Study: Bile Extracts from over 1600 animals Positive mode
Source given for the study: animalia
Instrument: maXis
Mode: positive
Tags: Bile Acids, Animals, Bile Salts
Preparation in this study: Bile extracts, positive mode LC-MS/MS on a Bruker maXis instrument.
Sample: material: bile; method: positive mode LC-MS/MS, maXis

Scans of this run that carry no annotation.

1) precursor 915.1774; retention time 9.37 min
915.1769:999 | 856.2198:50 | 855.2192:40 | 857.2151:38 | 778.5411:15 | 595.4771:12 | 858.2158:11 | 146.9836:9 | 859.2151:8 | 359.0320:8 | 719.4509:8 | 356.0692:7 | 167.0594:6 | 357.0516:6 | 223.0642:6 | 360.0243:6 | 415.0351:6 | 416.0402:5 | 355.0660:5

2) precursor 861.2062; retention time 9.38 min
858.2082:999 | 859.2075:756 | 857.2092:696 | 861.2038:125

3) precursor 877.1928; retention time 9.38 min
541.1224:999 | 542.1201:412 | 467.1011:360 | 543.1180:315 | 359.0541:311 | 433.0772:227 | 468.1049:151 | 615.1408:119 | 360.0571:110 | 544.1241:70 | 435.0643:69 | 616.1472:66 | 211.0222:65 | 469.1021:64 | 239.0968:62 | 434.0739:60 | 299.0676:58 | 184.0732:53 | 137.0045:49 | 285.0418:46 | 545.1199:43 | 167.0553:42 | 355.0728:40 | 361.0360:39 | 278.0704:34 | 617.1552:32

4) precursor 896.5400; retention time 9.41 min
828.5513:999 | 645.4816:853 | 355.0709:643 | 769.4827:594 | 146.9854:478 | 829.5605:441 | 359.0299:408 | 770.4784:355 | 646.4810:288 | 167.0564:265 | 299.0628:262 | 285.0058:162 | 645.4075:159 | 771.4750:156 | 829.4788:151 | 357.0593:142 | 184.0793:135 | 465.2299:133 | 373.0825:130 | 356.0732:129 | 623.4969:129 | 239.1007:118 | 830.5699:108 | 830.5312:106 | 300.0741:104 | 624.5104:97 | 239.0806:94 | 770.4014:93

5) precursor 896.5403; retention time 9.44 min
645.4841:999 | 828.5544:990 | 769.4818:698 | 146.9838:537 | 829.5537:398 | 646.4869:300 | 355.0712:171 | 770.4770:158 | 830.5665:135 | 184.0723:117 | 623.4944:113 | 647.5064:111 | 299.0670:98 | 357.0667:88 | 337.2782:77 | 239.1006:75 | 830.4974:64 | 167.0567:59 | 223.0658:57 | 430.0967:55 | 359.0237:53 | 624.4788:51 | 356.0720:50 | 648.5001:49 | 771.4876:48 | 373.0860:47 | 429.0891:47 | 828.3888:47

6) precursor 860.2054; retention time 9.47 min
857.2043:999 | 858.2045:776 | 856.2032:490 | 184.0735:231 | 860.2064:167 | 146.9848:51 | 802.5289:47 | 264.0622:45 | 619.4680:37 | 790.5405:36 | 803.5206:36

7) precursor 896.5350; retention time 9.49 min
828.5487:999 | 645.4879:712 | 829.5519:496 | 769.4784:474 | 146.9811:454 | 646.4907:333 | 830.5563:221 | 770.4680:220 | 623.4971:180 | 184.0764:131 | 771.4785:89 | 647.4831:85 | 828.4106:72 | 624.5023:66 | 645.3357:63 | 828.3577:57 | 829.4549:53 | 563.2289:51 | 117.0738:48 | 769.3018:48 | 355.0738:44 | 645.2294:43 | 224.0656:42 | 770.3785:38 | 489.2475:37 | 146.9354:35 | 725.5235:32 | 298.1458:31

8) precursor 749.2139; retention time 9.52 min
749.2134:999 | 146.9830:300 | 569.4541:148 | 547.4725:106 | 693.4426:101 | 184.0724:100 | 355.0691:51 | 359.0281:45 | 357.0663:34 | 361.0316:32 | 360.0168:31 | 299.0687:31 | 301.0587:28 | 225.0429:28 | 356.0753:27 | 570.4534:27 | 548.4698:26 | 300.0545:24 | 694.4199:22 | 431.0882:20 | 164.9918:20 | 239.0901:19 | 302.0576:18 | 374.0768:18 | 224.0618:17 | 223.0619:17 | 164.0021:17 | 358.0663:16

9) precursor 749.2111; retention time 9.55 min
146.9832:999 | 569.4500:630 | 184.0760:388 | 547.4756:378 | 693.4416:296 | 570.4440:122 | 164.9928:119 | 109.1056:107 | 548.4814:98 | 694.4536:82 | 439.2196:67 | 569.3135:65 | 355.0735:59 | 413.2069:57 | 185.0759:56 | 301.0546:55 | 357.0780:53 | 432.0851:52 | 360.0239:49 | 542.5068:49 | 375.0757:48 | 284.9996:46 | 694.3932:46 | 359.0217:45 | 95.0895:45 | 361.0177:43 | 300.0678:41 | 167.0590:40

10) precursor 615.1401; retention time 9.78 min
615.1393:999 | 357.0711:58 | 239.0964:41 | 167.0575:40 | 355.0681:38 | 301.0616:35 | 299.0635:34 | 287.0106:34 | 241.0952:29 | 358.0659:27 | 285.0093:24 | 240.0974:23 | 356.0699:23 | 420.9868:19 | 359.0683:16 | 168.0608:16 | 286.0089:14 | 300.0672:14 | 302.0536:14 | 375.0756:13 | 242.1011:13 | 419.9918:12 | 344.9748:12 | 421.9842:10 | 223.0615:10 | 303.0545:9 | 306.0193:8 | 373.0816:8

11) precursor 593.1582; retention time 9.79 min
239.0965:999 | 355.0709:957 | 299.0645:955 | 285.0089:785 | 167.0564:657 | 303.0194:505 | 356.0690:300 | 300.0623:294 | 285.9933:252 | 418.9933:235 | 373.0765:200 | 240.0996:194 | 357.0719:191 | 266.9943:175 | 283.0331:166 | 344.9776:145 | 287.0000:140 | 400.9786:112 | 225.0366:111 | 239.0584:111 | 281.0490:110 | 149.0498:107 | 304.0146:104 | 241.0809:103 | 420.0127:97 | 168.0607:96 | 305.0251:95 | 267.9930:94

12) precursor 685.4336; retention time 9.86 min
685.4345:999 | 615.4886:13 | 616.5019:11 | 184.0697:10 | 336.3263:6 | 137.1339:6

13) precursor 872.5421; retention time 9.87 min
804.5452:999 | 621.4806:929 | 146.9826:708 | 745.4771:687 | 622.4819:424 | 805.5556:414 | 746.4758:262 | 599.4981:211 | 184.0746:132 | 802.5224:112 | 806.5353:90 | 600.4945:87 | 743.4540:82 | 805.4589:82 | 623.4980:80 | 621.3586:69 | 619.4276:54 | 807.5729:52 | 441.2470:50 | 619.4817:48 | 467.2408:47 | 747.4948:44 | 744.5019:42 | 478.3523:34 | 803.5286:34 | 147.0141:34 | 179.1278:34 | 175.1155:31

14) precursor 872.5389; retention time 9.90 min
804.5517:999 | 621.4849:914 | 146.9854:675 | 745.4728:645 | 805.5449:474 | 746.4802:389 | 622.4894:265 | 599.4968:225 | 806.5311:102 | 165.0003:89 | 600.4826:84 | 184.0710:79 | 747.4641:74 | 747.4996:71 | 619.4850:55 | 597.4993:54 | 599.4453:52 | 623.4733:48 | 743.4053:47 | 203.1852:46 | 622.4001:45 | 802.5092:44 | 621.3732:43 | 804.3964:42 | 743.4696:40 | 620.4449:39 | 805.4149:38 | 313.2266:36

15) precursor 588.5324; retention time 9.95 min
588.5301:999 | 220.1330:42 | 128.0478:41

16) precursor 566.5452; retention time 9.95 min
264.2672:999 | 282.2787:216 | 265.2706:215 | 252.2650:134 | 236.2355:42 | 253.2757:39 | 266.2783:36

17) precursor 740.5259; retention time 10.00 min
184.0745:999 | 599.5084:162 | 299.0637:145 | 359.0309:106 | 313.2741:93 | 600.4995:83 | 239.0935:71 | 167.0589:70 | 146.9852:67 | 300.0611:57 | 225.0413:47 | 557.4280:32 | 203.1829:31

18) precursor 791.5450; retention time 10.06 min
184.0741:999 | 782.5641:89 | 146.9814:80 | 745.4786:67 | 185.0757:63 | 621.4865:60 | 733.4755:48 | 609.4815:37 | 783.5582:31

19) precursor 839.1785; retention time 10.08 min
839.1741:999 | 184.0748:157 | 184.0529:37 | 301.0612:35 | 146.9749:34 | 356.0667:31 | 373.0850:29 | 225.0446:24 | 223.0571:23 | 655.5828:22 | 357.0647:22 | 299.0476:20 | 167.0505:18 | 300.0632:18 | 577.5156:17 | 284.9855:17 | 300.0074:17 | 633.5744:16 | 621.4714:16 | 777.5166:15 | 298.0951:15 | 775.2702:15 | 837.5959:15 | 358.0546:15

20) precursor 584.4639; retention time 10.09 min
114.0576:999 | 156.1052:808 | 165.0929:638 | 114.0353:73 | 166.0963:46 | 115.0579:46 | 157.1123:35 | 205.1178:31

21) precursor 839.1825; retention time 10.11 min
839.1823:999 | 184.0743:350 | 264.0614:195 | 146.9853:100 | 299.0663:100 | 357.0675:78 | 804.5758:77 | 356.0732:52 | 659.5195:44 | 186.0806:39 | 355.0789:37 | 372.1010:36 | 299.0333:34 | 782.4877:33 | 783.4522:28 | 167.0613:28

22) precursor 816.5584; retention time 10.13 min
184.0761:999 | 816.5628:888 | 633.4871:584 | 804.5527:519 | 757.4752:372 | 146.9848:342 | 634.4899:310 | 577.5153:301 | 771.5151:291 | 805.5667:282 | 621.4949:279 | 758.4863:270 | 645.4901:265 | 804.4929:225 | 622.4898:181 | 745.4879:161 | 772.4770:136 | 805.4931:134 | 647.5237:132 | 806.5717:131 | 633.4277:121 | 745.4285:115 | 772.5142:114 | 578.5186:113 | 648.5193:113 | 239.0984:109 | 612.5098:109 | 356.0640:97

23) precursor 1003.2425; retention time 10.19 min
1003.2444:999 | 355.0652:47 | 299.0625:36 | 356.0678:33 | 357.0687:33 | 371.0998:30 | 373.1013:21 | 359.0257:21 | 361.0262:21 | 429.0911:20 | 373.0789:20 | 372.0975:19 | 223.0672:15 | 430.0815:15 | 300.0560:14 | 358.0671:13 | 360.0304:13 | 504.1057:12 | 225.0434:10 | 431.0714:9 | 447.1110:9 | 446.0976:8 | 285.0103:8 | 301.0589:8 | 239.0975:8 | 283.0558:7 | 297.0841:7 | 374.0766:7

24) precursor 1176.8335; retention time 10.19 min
804.5585:999 | 184.0742:862 | 805.5503:829 | 766.5377:441 | 782.5624:420 | 778.5239:294 | 745.4799:281 | 783.5710:233 | 767.5372:217 | 806.5726:143 | 746.4995:129 | 806.5004:127 | 807.5510:112 | 805.4501:107 | 745.4285:105 | 779.5490:101 | 792.5472:94 | 802.5375:90 | 707.4270:88 | 707.4636:87 | 622.4666:82 | 793.5818:79 | 780.5541:73 | 733.4850:66 | 804.3895:62 | 747.4948:60 | 782.5032:59 | 764.5050:57

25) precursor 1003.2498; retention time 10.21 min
1003.2493:999 | 355.0696:48 | 356.0685:24 | 357.0667:21 | 371.0991:18 | 359.0280:18 | 299.0639:18 | 429.0870:16 | 372.0997:15 | 430.0879:12 | 431.0885:11 | 373.0951:10 | 300.0642:9 | 445.1203:9 | 285.0138:9 | 223.0652:8 | 360.0255:8 | 361.0247:7 | 358.0696:7 | 447.1201:6 | 167.0556:6 | 239.0971:6 | 301.0571:5

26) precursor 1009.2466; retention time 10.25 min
1006.2494:999 | 1005.2513:880 | 1007.2493:677 | 1009.2569:111 | 1004.2629:73

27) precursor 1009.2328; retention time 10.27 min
1006.2408:999 | 1005.2394:994 | 1007.2412:629 | 1009.2344:128 | 1004.2448:98

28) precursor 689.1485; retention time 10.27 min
689.1520:999 | 239.0919:75 | 359.0333:66 | 361.0315:55 | 184.0757:53 | 360.0200:42 | 241.0929:41 | 167.0614:39 | 549.4993:38 | 432.0866:37 | 357.0562:33 | 227.0366:32 | 431.0776:30 | 355.0776:27 | 430.0887:25 | 687.4444:25 | 285.0107:24 | 301.0652:24 | 549.4319:24 | 287.0049:23 | 361.0065:23 | 359.9752:22 | 304.0153:21 | 299.0616:21 | 224.9947:21 | 342.0154:21 | 550.4837:20 | 685.4438:19

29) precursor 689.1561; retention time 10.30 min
689.1555:999 | 359.0273:88 | 361.0220:71 | 184.0758:38 | 225.0448:36 | 239.0937:34 | 241.0919:33 | 355.0673:32 | 167.0560:31 | 226.0403:28 | 227.0372:25 | 360.0023:24 | 549.4818:24 | 431.0879:21 | 168.0567:21 | 285.0111:19 | 240.0954:18 | 301.0574:17 | 357.0621:17 | 492.0334:16 | 299.0607:16 | 287.0077:15 | 362.0266:15 | 433.0558:14 | 342.0076:14 | 169.0552:14 | 429.0975:13 | 356.0512:13

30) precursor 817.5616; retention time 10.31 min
184.0726:999 | 804.5504:328 | 146.9825:248 | 757.4812:237 | 633.4851:227 | 817.5601:227 | 621.4865:197 | 745.4761:180 | 805.5606:167 | 757.4409:109 | 769.4815:105 | 758.4845:104 | 647.5036:95 | 577.5107:94 | 772.4911:94 | 633.4033:87 | 634.4910:86 | 806.5554:83 | 771.4586:76 | 746.4950:76 | 622.4692:69 | 299.0648:66 | 144.1094:64 | 770.4695:63 | 761.4156:60 | 635.5007:59 | 355.0660:57 | 647.4282:57

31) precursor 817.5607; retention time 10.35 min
184.0754:999 | 804.5534:389 | 146.9865:374 | 817.5604:269 | 805.5534:215 | 633.4764:213 | 745.4753:200 | 757.4636:151 | 621.4963:138 | 634.4970:137 | 758.4744:137 | 621.4646:101 | 771.5020:100 | 647.4910:95 | 805.4968:93 | 746.4802:88 | 769.4899:84 | 577.5114:79 | 578.5092:76 | 648.5010:74 | 622.4963:72 | 633.3807:69 | 745.4064:69 | 772.5145:68 | 622.4482:63 | 806.5596:53 | 185.0813:52 | 635.4878:48

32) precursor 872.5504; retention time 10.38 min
804.5594:999 | 621.4879:782 | 745.4838:559 | 805.5601:524 | 146.9841:508 | 622.4834:282 | 746.4941:261 | 599.5066:132 | 806.5522:127 | 747.5026:116 | 623.5005:105 | 313.2710:79 | 600.5060:69 | 804.3583:65 | 745.3544:58 | 164.9965:55 | 619.4705:51 | 807.5684:47 | 489.2428:42 | 264.0599:40 | 743.4455:36 | 803.5142:31 | 184.0718:30

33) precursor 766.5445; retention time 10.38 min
184.0754:999 | 146.9842:295 | 583.4784:156 | 625.5154:124 | 561.4887:110 | 707.4734:110 | 626.5253:78 | 339.2908:48 | 584.4554:47 | 708.4660:38 | 562.4875:37 | 622.4845:31 | 707.3605:30

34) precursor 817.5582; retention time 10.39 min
184.0737:999 | 804.5638:593 | 146.9866:385 | 633.4867:239 | 758.4854:238 | 621.5026:231 | 805.5458:223 | 745.4944:202 | 577.5182:189 | 622.4991:188 | 817.5489:163 | 757.4637:162 | 771.4995:158 | 769.4938:138 | 772.4952:124 | 746.4649:120 | 648.5074:109 | 647.5093:106 | 806.5551:89 | 757.4153:85 | 645.4866:85 | 611.5207:84 | 634.4645:84 | 634.5010:81 | 623.4910:78 | 772.4586:77 | 761.4565:76 | 185.0753:72

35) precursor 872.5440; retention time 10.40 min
804.5537:999 | 621.4868:929 | 745.4825:586 | 146.9840:484 | 805.5560:416 | 622.4882:364 | 746.4856:313 | 599.5067:157 | 806.5524:124 | 600.5084:91 | 623.4985:88 | 184.0767:68 | 804.3823:59 | 747.4940:50 | 619.4735:47 | 746.3804:44 | 489.2341:40 | 803.5423:33 | 313.2773:33 | 802.5052:32

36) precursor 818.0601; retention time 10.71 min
184.0736:999 | 804.5451:624 | 146.9823:544 | 621.4832:408 | 805.5501:321 | 816.5544:290 | 745.4719:262 | 771.4778:254 | 647.4987:243 | 757.4703:235 | 633.4904:194 | 772.5015:133 | 806.5598:130 | 622.4719:109 | 648.5075:106 | 805.4802:88 | 634.4841:88 | 759.4796:85 | 746.4696:81 | 625.5102:76 | 806.5264:75 | 769.4631:74 | 645.4874:71 | 239.0984:70 | 623.4731:65 | 757.4034:63 | 808.5845:61 | 548.3040:58

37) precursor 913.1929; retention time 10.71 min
913.1944:999 | 184.0714:94 | 299.0645:85 | 355.0740:58 | 778.5400:51 | 431.0875:50 | 373.0757:49 | 357.0596:37 | 430.0899:34 | 223.0640:34 | 225.0491:31 | 300.0400:30 | 358.0638:30 | 719.4557:30 | 371.1155:28 | 185.0691:27 | 596.4932:26 | 509.2006:23 | 285.0052:22 | 595.4681:22 | 173.1639:20 | 200.0139:20

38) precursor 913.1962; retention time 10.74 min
913.1983:999 | 184.0765:120 | 356.0713:116 | 355.0634:67 | 371.0907:45 | 357.0495:37 | 430.0874:35 | 779.5258:34 | 804.5004:33 | 224.0682:33 | 300.0615:32 | 281.0551:29 | 304.0236:28 | 301.0576:25 | 300.0111:24 | 359.0329:24 | 360.0148:24 | 847.5346:23 | 223.0575:22 | 595.4677:22 | 747.4702:22

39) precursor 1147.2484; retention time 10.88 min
541.1116:999 | 542.1191:529 | 581.1080:420 | 1079.2583:405 | 543.1092:402 | 1078.2664:349 | 1077.2584:345 | 467.0984:283 | 1080.2520:256 | 583.1096:240 | 582.1161:235 | 616.1393:231 | 615.1456:224 | 542.0747:158 | 617.1224:154 | 655.1397:135 | 355.0603:125 | 468.1008:101 | 509.0862:96 | 544.1035:96 | 545.1111:92 | 1081.2067:90 | 656.1313:89 | 507.0907:87 | 372.1023:82 | 540.9731:79 | 618.1342:78 | 1082.2452:77

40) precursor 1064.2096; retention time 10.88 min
1064.2098:999 | 184.0741:125 | 181.0918:50 | 624.2427:49

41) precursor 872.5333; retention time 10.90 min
804.5455:999 | 621.4819:850 | 745.4700:592 | 146.9841:467 | 805.5560:448 | 622.4807:318 | 746.4753:296 | 806.5505:149 | 599.5038:91 | 313.2780:73 | 623.4938:73 | 804.3950:70 | 623.4455:68 | 164.9953:64 | 621.3568:57 | 619.4567:52 | 747.4711:51 | 203.1770:49 | 622.4078:47 | 746.3328:45 | 600.4797:37 | 622.3256:32 | 489.2112:32

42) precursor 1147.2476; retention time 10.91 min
541.1129:999 | 542.1174:515 | 1078.2588:437 | 615.1333:365 | 1079.2484:361 | 581.1024:323 | 543.1077:316 | 1077.2435:313 | 1080.2681:308 | 1080.2170:216 | 655.1181:208 | 544.1094:202 | 467.0980:197 | 616.1375:188 | 582.1223:186 | 582.0988:173 | 184.0735:170 | 583.1099:146 | 804.5569:117 | 469.0978:115 | 1081.2607:103 | 468.1009:99 | 507.1046:99 | 617.1423:93 | 211.0229:92 | 299.0606:91 | 433.0592:86 | 359.0542:85

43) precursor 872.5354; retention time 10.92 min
804.5478:999 | 621.4769:768 | 745.4755:544 | 805.5532:529 | 146.9834:521 | 622.4867:390 | 746.4708:201 | 599.4924:160 | 806.5596:136 | 313.2667:90 | 623.4727:73 | 600.5054:72 | 805.4468:59 | 489.2259:57 | 747.4915:57 | 621.3621:56 | 526.3135:36 | 745.2438:34 | 805.3999:34 | 621.2655:33 | 622.2784:33 | 807.5372:32 | 478.3365:32

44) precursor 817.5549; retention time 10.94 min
184.0738:999 | 146.9832:417 | 804.5325:398 | 745.4723:313 | 805.5474:297 | 771.4865:283 | 621.4846:269 | 757.4744:230 | 647.4907:182 | 622.4725:179 | 633.4646:157 | 806.5420:142 | 817.5647:135 | 804.4676:130 | 185.0809:122 | 648.4991:106 | 355.0669:104 | 746.4976:104 | 635.4927:99 | 634.4941:95 | 489.2242:90 | 772.4624:89 | 758.4839:82 | 808.5571:76 | 645.4821:70 | 745.3958:69 | 759.4777:68 | 814.5499:65

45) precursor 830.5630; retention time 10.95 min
647.4971:999 | 146.9826:849 | 771.4904:546 | 830.5638:521 | 648.5004:440 | 772.4930:240 | 625.5186:190 | 184.0731:140 | 645.4852:109 | 649.5027:105 | 626.5210:81 | 339.2862:75 | 646.4869:71 | 164.9923:70 | 773.5024:58 | 769.4742:54 | 828.5438:50 | 489.2341:43 | 770.4761:37

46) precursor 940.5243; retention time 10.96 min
804.5532:999 | 745.4772:657 | 805.5532:524 | 621.4821:418 | 146.9797:286 | 746.4780:243 | 622.4958:229 | 621.4310:169 | 599.4678:153 | 805.4875:133 | 621.3952:113 | 745.3721:107 | 804.4199:107 | 184.0778:95 | 747.4988:86 | 313.2852:73 | 623.4468:60 | 806.5906:58 | 623.4039:57 | 285.0403:56 | 806.5204:55

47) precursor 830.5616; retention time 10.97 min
647.4960:999 | 146.9825:796 | 830.5613:511 | 771.4890:501 | 648.4974:382 | 772.4921:238 | 625.5131:215 | 184.0743:131 | 645.4809:98 | 626.5217:91 | 649.5094:91 | 773.4945:64 | 769.4730:55 | 339.2868:52 | 646.4842:50 | 828.5432:48 | 164.9937:45 | 489.2322:36

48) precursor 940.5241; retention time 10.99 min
804.5490:999 | 805.5496:429 | 745.4628:399 | 621.4666:393 | 746.4717:203 | 622.4891:181 | 146.9768:142 | 746.4327:125 | 184.0673:110 | 806.5463:108 | 599.5063:76 | 622.3923:65 | 621.3835:65 | 747.4804:61 | 804.3474:61 | 239.2333:47 | 806.4636:45 | 623.4218:43 | 805.4421:41 | 623.4846:38 | 600.5038:38

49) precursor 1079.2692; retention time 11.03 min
1079.2701:999 | 1077.2740:908 | 804.5581:64 | 361.0180:42 | 746.4223:40 | 1077.0596:40 | 373.0951:37 | 745.4167:36 | 805.5522:34 | 357.0701:33 | 804.4555:31 | 779.5549:29 | 229.0243:28

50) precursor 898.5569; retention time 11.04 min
830.5704:999 | 146.9840:940 | 647.4983:753 | 771.4949:634 | 831.5870:371 | 648.4988:290 | 832.5726:231 | 831.5124:223 | 298.1652:222 | 772.4902:184 | 625.5211:155 | 773.5042:152 | 649.5011:137 | 828.5797:109 | 184.0701:107 | 626.4858:93 | 626.5269:84 | 769.4664:82 | 830.4609:81 | 645.4962:80 | 772.4263:74 | 164.9849:73 | 774.4858:73 | 648.4188:64 | 831.3940:63 | 771.3874:59 | 829.5474:59 | 829.6034:58

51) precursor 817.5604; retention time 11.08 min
804.5505:999 | 184.0730:873 | 805.5538:629 | 146.9829:534 | 621.4842:494 | 647.5008:494 | 745.4831:418 | 771.4979:414 | 746.4771:198 | 648.5059:196 | 772.5003:194 | 806.5552:188 | 622.4911:176 | 817.5564:171 | 633.4818:170 | 808.5886:121 | 759.4896:115 | 634.4933:105 | 773.5026:93 | 757.4849:91 | 625.5334:91 | 599.4999:74 | 621.3957:72 | 754.5513:64 | 646.4928:63 | 489.2376:57 | 758.4966:55 | 758.4508:52
